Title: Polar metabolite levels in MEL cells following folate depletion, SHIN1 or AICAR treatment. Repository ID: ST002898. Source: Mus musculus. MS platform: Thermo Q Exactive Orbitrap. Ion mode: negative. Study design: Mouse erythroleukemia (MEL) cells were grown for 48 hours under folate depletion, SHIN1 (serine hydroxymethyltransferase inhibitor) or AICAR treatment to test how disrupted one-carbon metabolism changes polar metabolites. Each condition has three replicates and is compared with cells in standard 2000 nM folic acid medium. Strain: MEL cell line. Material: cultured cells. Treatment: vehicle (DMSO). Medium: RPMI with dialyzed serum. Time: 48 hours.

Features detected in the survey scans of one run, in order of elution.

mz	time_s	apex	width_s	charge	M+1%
115.999	379	1.1e5	102	-	-
141.006	379	1.1e5	53	-	-
319.030	379	9.6e4	82	-	-
352.088	379	6.6e4	29	-	-
256.019	381	1.1e5	46	-	-
381.048	381	9.9e4	27	-	-
327.056	381	7.7e4	35	-	-
374.035	382	2.4e5	32	1	21
153.067	382	1.6e5	16	-	-
234.033	382	1.4e5	62	1	27
308.025	382	1.0e5	40	-	-
178.072	382	8.7e4	27	-	-
292.030	382	6.7e4	40	-	-
236.004	383	7.6e5	68	1	7
229.082	383	4.4e5	43	1	11
148.043	383	1.4e5	20	-	-
89.021	383	1.1e5	24	-	-
209.066	383	9.9e4	83	-	-
373.105	383	9.8e4	12	-	-
401.101	383	8.0e4	19	-	-
154.057	385	4.3e5	20	-	-
115.020	385	1.7e5	55	-	-
373.062	385	1.0e5	32	-	-
401.057	385	8.0e4	26	-	-
140.083	386	7.1e4	24	-	-
189.046	389	6.9e4	33	-	-
233.047	392	1.3e5	56	-	-
425.057	392	7.0e4	63	-	-
134.047	394	7.7e4	40	-	-
260.046	395	6.8e5	39	-	-
192.998	395	1.1e5	53	-	-
89.022	395	9.6e4	33	-	-
335.042	396	6.7e5	71	-	-
157.062	396	5.0e5	14	1	8
139.051	396	2.8e5	14	1	8
334.046	396	1.6e5	71	-	-
212.067	399	2.7e5	17	-	-
309.046	399	2.3e5	43	1	12
222.098	401	2.8e5	16	-	-
90.971	404	7.1e4	115	-	-
266.998	405	1.0e5	88	-	-
361.057	405	9.4e4	23	-	-
134.047	405	7.3e4	10	-	-
362.053	408	2.8e5	25	-	-
253.031	408	1.9e5	41	-	-
354.068	408	9.4e4	42	-	-
199.036	411	1.9e5	64	-	-
243.062	411	1.2e5	37	-	-
146.017	412	2.2e5	128	-	-
300.036	414	4.8e5	60	-	-
334.058	414	4.7e5	17	-	-
117.004	414	1.5e5	53	-	-
333.062	414	1.1e5	21	-	-
270.101	420	1.2e5	67	-	-
248.002	420	9.5e4	33	-	-
105.019	421	4.3e5	27	-	-
208.010	421	1.9e5	28	-	-
200.104	421	1.5e5	26	-	-
134.046	424	8.6e5	10	-	-
132.982	424	1.6e5	44	-	-
277.084	426	6.5e4	13	-	-
242.015	428	1.7e5	28	-	-
224.004	428	1.5e5	25	-	-
305.099	428	8.8e4	16	-	-
278.068	428	8.4e4	13	-	-
146.966	428	7.7e4	17	-	-
205.994	428	7.5e4	28	-	-
141.017	430	4.3e5	29	-	-
212.004	430	1.1e5	22	-	-
231.050	433	7.2e5	16	-	-
155.001	433	5.5e5	80	-	-
259.057	433	4.5e5	25	-	-
99.006	433	2.7e5	40	-	-
217.003	433	2.7e5	17	-	-
174.992	433	2.3e5	24	-	-
217.083	433	1.2e5	9	-	-
127.040	433	7.5e4	31	-	-
253.046	433	6.7e4	18	-	-
100.004	435	2.2e5	25	-	-
231.062	435	2.2e5	11	-	-
115.003	437	1.0e6	45	-	-
83.014	437	9.9e5	11	-	-
260.040	437	9.3e5	14	-	-
250.020	437	9.2e5	9	-	-
202.011	437	9.0e5	7	-	-
350.109	437	7.7e5	9	-	-
125.996	437	7.6e5	9	-	-
146.046	437	7.3e5	11	-	-
293.051	437	7.1e5	11	-	-
334.041	437	6.7e5	7	-	-
335.062	437	6.2e5	11	-	-
236.041	437	6.2e5	7	-	-
119.035	437	5.3e5	11	-	-
247.026	437	4.7e5	7	-	-
156.030	437	4.6e5	14	-	-
202.035	437	4.5e5	11	-	-
300.072	437	4.1e5	16	-	-
286.056	437	4.0e5	11	-	-
265.001	437	4.0e5	9	-	-
379.051	437	4.0e5	11	-	-
